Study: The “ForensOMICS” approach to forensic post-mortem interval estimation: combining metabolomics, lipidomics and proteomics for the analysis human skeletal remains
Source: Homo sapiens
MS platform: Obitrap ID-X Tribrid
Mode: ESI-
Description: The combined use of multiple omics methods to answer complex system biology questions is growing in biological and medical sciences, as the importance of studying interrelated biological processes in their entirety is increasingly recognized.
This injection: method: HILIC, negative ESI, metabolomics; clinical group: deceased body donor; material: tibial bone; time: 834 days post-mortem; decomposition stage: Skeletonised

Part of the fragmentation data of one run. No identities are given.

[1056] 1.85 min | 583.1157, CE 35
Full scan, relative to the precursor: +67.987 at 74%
- [100.9327,0.03]
- [112.9849,0.08]
- [174.9550,0.21]
- [242.9420,0.09]
- [297.1518,0.05]
- [310.9292,0.05]
- [311.1669,1.00]
- [312.1700,0.07]
- [315.0608,0.04]
- [316.7829,0.03]
- [316.8858,0.03]
- [325.1822,0.07]
- [326.1850,0.04]
- [379.1542,0.33]
- [405.1115,0.03]
- [537.2053,0.03]
- [537.2698,0.06]
- [537.3383,0.03]

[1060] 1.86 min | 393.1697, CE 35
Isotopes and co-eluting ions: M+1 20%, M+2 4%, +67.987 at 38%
- [183.0109,0.06]
- [325.1825,1.00]

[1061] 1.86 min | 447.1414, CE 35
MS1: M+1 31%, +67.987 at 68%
- [146.9603,0.03]
- [174.9549,0.11]
- [183.0105,0.02]
- [225.0062,0.09]
- [242.9423,0.05]
- [311.1669,1.00]
- [341.1808,0.03]
- [379.1541,0.14]
- [401.2184,0.02]

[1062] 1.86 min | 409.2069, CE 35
- [96.9594,0.22]
- [103.9955,0.07]
- [132.0732,0.08]
- [143.0819,0.16]
- [168.0100,0.07]
- [169.0976,0.08]
- [266.2635,0.07]
- [304.0941,0.07]
- [311.1675,0.15]
- [325.1825,1.00]
- [382.7620,0.07]

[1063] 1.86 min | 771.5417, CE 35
- [100.0842,0.06]
- [123.1078,0.09]
- [144.1659,0.11]
- [271.9855,0.10]
- [311.1678,0.18]
- [325.1823,1.00]
- [358.7614,0.12]
- [499.3911,0.13]

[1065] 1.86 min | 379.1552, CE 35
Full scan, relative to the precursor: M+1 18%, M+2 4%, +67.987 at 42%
- [146.9602,0.04]
- [174.9549,0.09]
- [183.0110,0.07]
- [311.1669,1.00]

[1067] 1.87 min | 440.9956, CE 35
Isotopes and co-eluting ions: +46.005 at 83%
- [68.9952,0.44]
- [103.0422,0.12]
- [112.9849,1.00]
- [123.1196,0.16]
- [223.8866,0.12]
- [263.9370,0.13]
- [268.8979,0.15]
- [277.1797,0.15]
- [290.0915,0.16]
- [311.1670,0.52]
- [338.9758,0.12]
- [395.2418,0.46]
- [395.2651,0.34]
- [397.2727,0.31]
- [408.1647,0.14]

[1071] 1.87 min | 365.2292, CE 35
- [82.9286,0.04]
- [84.0666,0.03]
- [144.8574,0.03]
- [168.8276,0.03]
- [183.0109,0.08]
- [183.7881,0.03]
- [220.0388,0.04]
- [227.0038,0.04]
- [266.9243,0.04]
- [297.1513,1.00]
- [297.2417,0.23]
- [301.0220,0.04]
- [355.3168,0.04]

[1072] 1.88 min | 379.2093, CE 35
- [146.9601,0.03]
- [174.9549,0.09]
- [183.0108,0.05]
- [311.1669,1.00]

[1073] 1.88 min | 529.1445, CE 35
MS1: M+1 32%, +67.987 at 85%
- [100.9329,0.10]
- [104.9432,0.02]
- [112.9849,0.03]
- [115.9202,0.03]
- [158.9743,0.11]
- [282.8766,0.03]
- [325.1825,1.00]
- [381.9592,0.02]
- [393.1696,0.14]
- [483.2949,0.03]

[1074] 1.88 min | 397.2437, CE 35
- [93.8838,0.17]
- [96.9593,1.00]
- [117.0067,0.18]
- [143.1175,0.22]
- [149.8977,0.17]
- [227.2344,0.22]
- [311.1661,0.24]
- [351.0822,0.17]

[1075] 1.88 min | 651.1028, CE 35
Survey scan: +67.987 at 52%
- [146.1336,0.12]
- [174.9550,0.41]
- [179.0831,0.10]
- [202.0001,0.08]
- [208.8306,0.10]
- [232.2495,0.10]
- [242.9424,0.10]
- [310.9297,0.14]
- [311.1670,1.00]
- [325.1827,0.70]
- [343.0799,0.09]
- [379.1542,0.33]
- [386.9785,0.09]
- [505.4732,0.10]

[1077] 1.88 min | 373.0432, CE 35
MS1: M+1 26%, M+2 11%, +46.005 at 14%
- [91.0213,0.09]
- [115.9688,0.08]
- [225.0067,0.47]
- [297.1914,0.11]
- [327.2026,0.28]
- [327.2393,0.33]
- [340.9818,0.10]
- [357.0123,1.00]
- [373.0428,0.23]

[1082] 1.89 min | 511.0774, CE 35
- [100.9330,0.09]
- [112.9846,0.06]
- [118.1502,0.06]
- [223.0275,0.16]
- [225.0063,1.00]
- [243.0163,0.10]
- [282.9942,0.09]
- [288.2314,0.06]
- [299.0244,0.12]
- [315.0620,0.16]
- [325.1826,0.31]
- [326.1863,0.32]
- [333.0717,0.46]
- [337.0729,0.06]
- [357.0122,0.25]
- [373.0435,0.16]
- [431.5098,0.06]
- [465.1681,0.36]

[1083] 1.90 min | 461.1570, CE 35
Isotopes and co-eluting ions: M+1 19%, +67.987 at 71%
- [325.1595,0.02]
- [325.1824,1.00]
- [393.1696,0.13]

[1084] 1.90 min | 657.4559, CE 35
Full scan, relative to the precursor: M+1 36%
- [112.9849,0.04]
- [183.0111,0.03]
- [248.9596,0.02]
- [311.1664,0.03]
- [325.1825,1.00]

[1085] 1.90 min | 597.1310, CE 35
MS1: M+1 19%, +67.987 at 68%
- [112.9849,0.06]
- [114.0537,0.02]
- [119.8456,0.03]
- [158.9749,0.03]
- [297.1490,0.03]
- [311.1668,0.03]
- [325.1827,1.00]
- [348.2640,0.02]
- [393.1699,0.26]
- [449.2053,0.03]
- [468.7957,0.03]
- [534.7861,0.03]
- [545.7405,0.03]

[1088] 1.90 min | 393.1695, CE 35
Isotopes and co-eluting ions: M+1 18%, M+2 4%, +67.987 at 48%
- [183.0108,0.07]
- [325.1824,1.00]

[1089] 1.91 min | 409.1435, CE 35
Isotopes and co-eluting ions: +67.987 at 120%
- [96.9595,0.06]
- [98.9241,0.04]
- [105.0069,0.05]
- [160.9080,0.05]
- [162.9636,0.05]
- [183.0108,0.06]
- [299.3414,0.04]
- [308.9698,0.05]
- [311.1675,0.05]
- [325.1826,1.00]
- [355.9138,0.04]

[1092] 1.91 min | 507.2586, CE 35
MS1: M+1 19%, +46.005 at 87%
- [69.9008,0.17]
- [100.9331,0.24]
- [112.9066,0.19]
- [115.0840,0.16]
- [117.8478,0.18]
- [142.0658,0.20]
- [158.9741,0.21]
- [178.0228,0.19]
- [238.2831,0.18]
- [284.9735,0.35]
- [325.1825,0.51]
- [367.7861,0.18]
- [401.2173,0.48]
- [405.1738,0.20]
- [413.9199,0.20]
- [481.6513,0.21]
- [507.2596,1.00]

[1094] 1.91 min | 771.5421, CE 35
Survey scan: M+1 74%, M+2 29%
- [120.9513,0.02]
- [180.8719,0.03]
- [182.9319,0.03]
- [183.0107,0.04]
- [220.1617,0.03]
- [305.2133,0.03]
- [325.1820,1.00]
- [351.2302,0.03]
- [434.0691,0.04]
- [535.4987,0.03]
- [717.6950,0.03]
- [735.3399,0.03]

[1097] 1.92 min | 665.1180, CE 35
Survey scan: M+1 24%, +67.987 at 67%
- [112.9848,0.09]
- [154.8247,0.04]
- [158.9742,0.04]
- [172.9154,0.04]
- [216.7523,0.04]
- [258.9016,0.04]
- [311.1678,0.04]
- [325.1825,1.00]
- [339.1982,0.07]
- [393.1698,0.29]
- [440.7726,0.04]
- [516.9535,0.04]

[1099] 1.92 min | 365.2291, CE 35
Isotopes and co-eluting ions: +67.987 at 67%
- [88.0055,0.12]
- [123.1431,0.12]
- [150.1475,0.10]
- [152.0047,0.11]
- [160.8011,0.11]
- [237.9896,0.11]
- [297.1514,0.28]
- [297.2418,1.00]
- [319.2251,0.13]
- [365.2326,0.13]

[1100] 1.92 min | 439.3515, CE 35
- [91.0411,0.75]
- [174.8881,0.85]
- [243.0298,0.84]
- [407.4812,1.00]

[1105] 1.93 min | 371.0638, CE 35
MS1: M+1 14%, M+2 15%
- [71.9093,0.14]
- [162.1971,0.12]
- [208.9746,0.18]
- [225.0068,0.37]
- [296.9123,0.13]
- [305.2138,1.00]
- [313.0857,0.13]
- [357.0123,0.65]

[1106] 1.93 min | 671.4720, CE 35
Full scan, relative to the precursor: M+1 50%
- [118.9926,0.05]
- [183.0108,0.04]
- [295.8652,0.05]
- [297.2427,0.05]
- [325.1827,0.28]
- [332.3183,0.05]
- [339.1982,1.00]
- [438.0773,0.05]
- [513.7301,0.05]
- [535.1005,0.07]
- [579.5383,0.05]
- [581.3848,0.15]
- [603.0846,0.05]

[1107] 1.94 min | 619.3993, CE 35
- [120.0080,0.16]
- [151.1091,0.15]
- [325.1828,1.00]
- [433.1840,0.18]
- [481.1734,0.15]
- [573.3390,0.17]
- [583.1548,0.21]
- [619.4034,0.25]

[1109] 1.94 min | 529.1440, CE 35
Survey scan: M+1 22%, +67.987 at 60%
- [100.9330,0.04]
- [112.9851,0.02]
- [158.9744,0.03]
- [325.1825,1.00]
- [325.2050,0.03]
- [393.1696,0.16]

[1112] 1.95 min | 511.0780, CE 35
- [123.0048,0.08]
- [223.0272,0.21]
- [225.0063,1.00]
- [239.0583,0.06]
- [239.9664,0.06]
- [268.7061,0.07]
- [299.0254,0.09]
- [315.0611,0.14]
- [325.1825,0.31]
- [326.1861,0.35]
- [326.2050,0.06]
- [333.0711,0.38]
- [357.0118,0.26]
- [373.0434,0.19]
- [375.0223,0.09]
- [402.0193,0.06]
- [465.1680,0.29]

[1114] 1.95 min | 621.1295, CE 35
- [122.9950,0.16]
- [202.0186,0.13]
- [235.8723,0.14]
- [325.1827,0.31]
- [336.8020,0.15]
- [351.9663,0.15]
- [489.2529,0.15]
- [585.1573,0.16]
- [621.1303,1.00]

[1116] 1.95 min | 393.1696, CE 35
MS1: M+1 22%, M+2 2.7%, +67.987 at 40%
- [183.0109,0.06]
- [325.1824,1.00]

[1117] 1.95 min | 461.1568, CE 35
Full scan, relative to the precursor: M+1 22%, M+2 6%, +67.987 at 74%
- [325.1824,1.00]
- [325.2049,0.04]
- [393.1698,0.15]
- [415.2330,0.06]

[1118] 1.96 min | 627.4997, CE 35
- [100.9331,0.33]
- [158.9742,0.27]
- [174.1180,0.22]
- [184.0366,0.22]
- [295.2257,1.00]
- [305.2137,0.23]
- [325.1822,0.50]
- [339.1978,0.70]
- [407.1877,0.21]
- [521.7709,0.25]

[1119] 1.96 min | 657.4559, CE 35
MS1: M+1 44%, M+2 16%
- [183.0110,0.04]
- [325.1825,1.00]
- [325.2047,0.03]
- [339.1988,0.02]
- [621.4196,0.02]
- [639.5172,0.03]

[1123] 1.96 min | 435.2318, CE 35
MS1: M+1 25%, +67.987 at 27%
- [91.0420,0.04]
- [112.9849,0.37]
- [149.0087,0.16]
- [165.0398,0.08]
- [166.0416,0.05]
- [167.0186,0.07]
- [176.1390,0.05]
- [223.0271,0.16]
- [297.0457,0.09]
- [299.2576,1.00]
- [315.0573,0.05]
- [319.2236,0.08]
- [339.1980,0.05]
- [367.2200,0.05]
- [367.2449,0.68]
- [371.0638,0.17]

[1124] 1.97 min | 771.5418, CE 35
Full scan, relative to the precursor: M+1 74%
- [94.8647,0.05]
- [115.1275,0.06]
- [122.0058,0.05]
- [123.1571,0.06]
- [133.0400,0.06]
- [142.8786,0.06]
- [247.3014,0.07]
- [302.2504,0.08]
- [305.2127,0.15]
- [322.0510,0.08]
- [325.1823,1.00]
- [764.2794,0.08]

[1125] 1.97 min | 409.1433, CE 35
- [91.9120,0.20]
- [325.1826,1.00]
- [341.2027,0.77]
- [353.1355,0.25]
- [371.1477,0.34]
- [389.2366,0.23]
- [406.7070,0.22]

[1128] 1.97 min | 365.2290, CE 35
- [122.9679,0.09]
- [208.9770,0.08]
- [264.8673,0.07]
- [297.2420,1.00]
- [365.2287,0.25]

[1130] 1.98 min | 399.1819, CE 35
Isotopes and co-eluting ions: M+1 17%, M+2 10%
- [100.9330,0.09]
- [101.8507,0.06]
- [115.9203,0.07]
- [116.9278,0.43]
- [123.0409,0.09]
- [184.8450,0.07]
- [336.3396,0.06]
- [339.1974,0.08]
- [355.3505,0.07]
- [381.1725,0.21]
- [399.1826,1.00]

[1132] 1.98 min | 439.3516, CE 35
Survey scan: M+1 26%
- [156.8930,0.84]
- [227.0458,0.95]
- [389.2080,1.00]
- [394.3452,0.85]

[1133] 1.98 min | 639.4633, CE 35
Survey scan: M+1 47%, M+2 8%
- [112.9849,0.03]
- [183.0108,0.05]
- [299.2574,0.04]
- [305.2135,0.03]
- [339.1980,1.00]
- [340.2010,0.02]
- [367.2451,0.02]

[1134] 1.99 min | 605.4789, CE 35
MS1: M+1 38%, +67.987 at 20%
- [79.9567,0.04]
- [100.9329,0.02]
- [158.9745,0.04]
- [305.2138,1.00]

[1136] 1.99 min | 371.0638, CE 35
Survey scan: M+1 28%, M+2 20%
- [79.9568,0.14]
- [189.8035,0.07]
- [208.9760,0.08]
- [225.0064,0.24]
- [225.0238,0.11]
- [260.1585,0.07]
- [299.2575,0.11]
- [305.2140,1.00]
- [354.9699,0.08]
- [357.0123,0.51]
- [358.9903,0.07]
- [359.9923,0.07]

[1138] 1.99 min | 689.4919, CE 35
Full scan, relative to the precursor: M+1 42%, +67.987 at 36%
- [299.2571,1.00]
- [319.2227,0.03]
- [321.2390,0.05]
- [367.2443,0.54]
- [609.4147,0.03]
- [621.5043,0.29]

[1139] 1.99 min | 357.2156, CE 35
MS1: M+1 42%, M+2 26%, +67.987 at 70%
- [76.9859,0.07]
- [184.9950,0.07]
- [198.8575,0.07]
- [246.2658,0.07]
- [299.2574,0.74]
- [310.0653,0.07]
- [357.2159,1.00]

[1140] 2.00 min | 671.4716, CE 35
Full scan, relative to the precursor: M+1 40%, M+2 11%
- [183.0109,0.03]
- [299.2570,0.03]
- [339.1980,1.00]

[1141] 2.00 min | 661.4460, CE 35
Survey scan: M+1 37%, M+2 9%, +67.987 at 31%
- [183.0109,0.02]
- [299.2576,0.03]
- [339.1740,0.03]
- [339.1980,1.00]
- [483.2963,0.03]
- [615.3952,0.04]
- [661.4474,0.14]

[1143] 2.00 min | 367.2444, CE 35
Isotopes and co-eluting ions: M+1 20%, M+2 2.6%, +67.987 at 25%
- [299.2575,1.00]
- [319.2237,0.03]
- [321.2395,0.03]
- [367.2445,0.29]

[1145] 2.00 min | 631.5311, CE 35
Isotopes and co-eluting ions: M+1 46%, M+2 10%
- [158.1358,0.02]
- [174.9558,0.02]
- [217.0488,0.02]
- [299.2575,1.00]
- [300.2608,0.53]
- [301.2638,0.23]
- [339.1982,0.05]
- [383.2094,0.08]
- [468.4739,0.02]

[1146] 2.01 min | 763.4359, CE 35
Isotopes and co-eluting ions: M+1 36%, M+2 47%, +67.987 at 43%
- [89.9223,0.07]
- [99.0789,0.07]
- [152.1815,0.12]
- [158.9738,0.12]
- [172.0870,0.11]
- [299.2574,0.78]
- [305.2115,0.16]
- [319.2235,0.24]
- [339.1983,0.22]
- [431.8134,0.13]
- [441.1882,0.65]
- [449.2536,0.12]
- [461.1566,0.20]
- [463.1692,0.31]
- [627.5187,0.49]
- [717.5645,0.25]
- [763.4363,1.00]

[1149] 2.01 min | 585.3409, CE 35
- [91.0214,0.08]
- [223.0271,0.60]
- [225.0063,0.64]
- [239.0579,0.16]
- [243.0165,0.07]
- [282.9935,0.13]
- [285.2420,0.26]
- [288.9647,0.05]
- [297.0460,0.05]
- [299.0247,0.69]
- [299.2580,0.27]
- [357.0125,0.19]
- [373.0434,0.17]
- [375.0225,0.09]
- [406.8758,0.05]
- [566.9903,0.06]
- [585.3415,1.00]

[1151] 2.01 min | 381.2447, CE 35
- [77.9585,0.08]
- [80.9162,0.13]
- [96.9594,1.00]
- [210.8825,0.07]
- [253.0894,0.09]
- [267.1043,0.16]
- [278.1226,0.08]
- [307.7304,0.08]
- [338.9855,0.09]

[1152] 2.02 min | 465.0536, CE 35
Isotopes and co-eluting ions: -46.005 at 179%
- [67.8795,0.14]
- [176.9715,0.11]
- [223.0267,0.18]
- [225.0241,0.23]
- [263.1608,0.13]
- [284.9726,0.14]
- [327.0205,0.21]
- [342.9600,0.27]
- [358.9915,1.00]
- [377.0029,0.20]
- [401.0373,0.35]

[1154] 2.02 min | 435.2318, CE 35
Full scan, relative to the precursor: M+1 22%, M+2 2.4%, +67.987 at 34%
- [112.9847,0.32]
- [299.2576,1.00]
- [319.2234,0.04]
- [321.2393,0.05]
- [367.2450,0.75]

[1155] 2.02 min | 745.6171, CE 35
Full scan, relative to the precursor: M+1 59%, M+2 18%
- [299.2571,1.00]
- [339.1971,0.03]

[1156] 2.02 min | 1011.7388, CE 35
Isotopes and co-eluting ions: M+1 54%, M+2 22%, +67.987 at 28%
- [102.1161,0.03]
- [108.8480,0.03]
- [110.1079,0.03]
- [123.1666,0.03]
- [125.1372,0.03]
- [137.1238,0.04]
- [175.0952,0.04]
- [299.2571,1.00]
- [367.2444,0.34]
- [592.4910,0.06]
- [621.5042,0.57]
- [667.7694,0.05]
- [689.4894,0.08]
- [802.3583,0.05]

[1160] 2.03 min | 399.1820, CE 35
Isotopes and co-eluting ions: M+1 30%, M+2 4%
- [71.9676,0.02]
- [71.9698,0.02]
- [84.9380,0.04]
- [99.9250,0.10]
- [100.9328,0.12]
- [115.9200,0.05]
- [116.9277,0.46]
- [130.0027,0.02]
- [144.1773,0.02]
- [282.0549,0.04]
- [335.1662,0.02]
- [337.1815,0.02]
- [339.1971,0.03]
- [349.1444,0.02]
- [363.1627,0.03]
- [381.1718,0.25]
- [395.1501,0.03]
- [399.1821,1.00]

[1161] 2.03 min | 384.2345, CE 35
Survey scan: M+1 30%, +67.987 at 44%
- [84.0085,0.26]
- [94.9970,0.08]
- [127.9637,0.08]
- [299.2572,0.14]
- [300.2608,1.00]
- [307.2852,0.10]
- [357.1281,0.09]
- [384.2340,0.53]

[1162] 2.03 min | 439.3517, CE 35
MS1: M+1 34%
- [130.8450,0.27]
- [139.0063,1.00]
- [145.9768,0.32]
- [156.8940,0.64]
- [174.9699,0.28]
- [399.8813,0.31]

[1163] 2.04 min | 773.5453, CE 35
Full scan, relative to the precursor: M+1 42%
- [299.2571,0.04]
- [473.2798,1.00]
